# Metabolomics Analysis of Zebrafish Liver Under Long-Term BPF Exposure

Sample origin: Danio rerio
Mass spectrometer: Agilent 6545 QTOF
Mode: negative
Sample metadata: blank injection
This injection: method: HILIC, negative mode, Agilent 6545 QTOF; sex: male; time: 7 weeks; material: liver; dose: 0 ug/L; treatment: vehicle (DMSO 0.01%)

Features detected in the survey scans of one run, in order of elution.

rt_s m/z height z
292 311.2 3.8e2 -
294 293.2 3.8e2 -
297 229.1 3.0e2 -
300 134.9 3.8e2 -
300 132.0 3.8e2 -
300 157.1 3.5e2 -
300 173.1 3.3e2 -
301 257.8 3.5e2 -
301 165.0 3.0e2 -
302 132.9 3.3e2 -
303 288.9 4.0e2 -
304 272.9 3.3e2 -
305 211.9 3.6e2 -
308 167.0 3.5e2 -
308 157.1 3.4e2 -
309 229.1 4.2e2 -
309 143.1 3.4e2 -
309 293.0 3.4e2 -
309 292.1 3.2e2 -
312 310.9 4.0e2 -
314 311.2 3.8e2 -
314 250.1 3.7e2 -
315 560.9 3.6e2 -
315 169.1 2.9e2 -
316 132.0 3.2e2 -
316 272.1 3.1e2 -
322 391.2 3.4e2 -
323 99.0 4.0e2 -
323 222.1 3.0e2 -
326 175.1 4.0e2 -
326 293.2 3.5e2 -
328 101.0 3.7e2 -
329 317.0 4.2e2 -
329 387.0 2.4e2 -
330 216.1 3.3e2 -
331 195.9 2.6e2 -
332 342.0 3.5e2 -
333 130.0 2.7e2 -
334 214.1 4.2e2 -
336 315.1 3.3e2 -
338 149.0 3.9e2 -
339 299.1 3.4e2 -
340 265.0 3.8e2 -
340 377.0 3.4e2 -
340 85.0 3.1e2 -
341 415.1 3.7e2 -
341 402.0 3.1e2 -
341 201.0 2.8e2 -
341 259.1 2.8e2 -
345 190.0 3.0e2 -
347 232.9 3.7e2 -
347 143.1 3.6e2 -
347 242.1 2.5e2 -
348 206.0 3.7e2 -
351 293.2 3.6e2 -
353 360.0 3.9e2 -
353 173.0 3.5e2 -
353 201.0 3.4e2 -
354 225.1 3.4e2 -
355 85.0 4.2e2 -
355 239.0 3.7e2 -
355 547.2 3.7e2 -
355 169.1 3.4e2 -
355 229.1 2.9e2 -
356 245.1 3.8e2 -
356 473.2 3.0e2 -
357 157.1 3.6e2 -
370 105.9 3.5e2 -
372 168.0 4.0e2 -
375 999.1 4.0e2 -
380 403.6 3.8e2 -
381 572.1 3.4e2 -
382 165.0 3.2e2 -
384 121.0 3.6e2 -
384 208.9 2.9e2 -
388 157.1 3.0e2 -
390 143.1 3.3e2 -
391 293.2 4.1e2 -
393 113.0 4.0e2 -
395 466.1 3.3e2 -
397 446.1 3.6e2 -
399 263.1 2.7e2 -
400 87.0 3.5e2 -
401 359.2 3.6e2 -
401 237.1 3.2e2 -
402 295.1 3.5e2 -
402 103.0 2.7e2 -
405 143.1 2.9e2 -
406 157.1 3.1e2 -
409 188.1 3.8e2 -
412 258.0 3.8e2 -
417 165.0 2.8e2 -
425 216.1 3.2e2 -
427 123.0 3.7e2 -
429 85.0 2.7e2 -
433 193.0 3.8e2 -
434 154.9 3.5e2 -
435 558.1 3.4e2 -
436 143.1 4.1e2 -
437 342.1 3.1e2 -
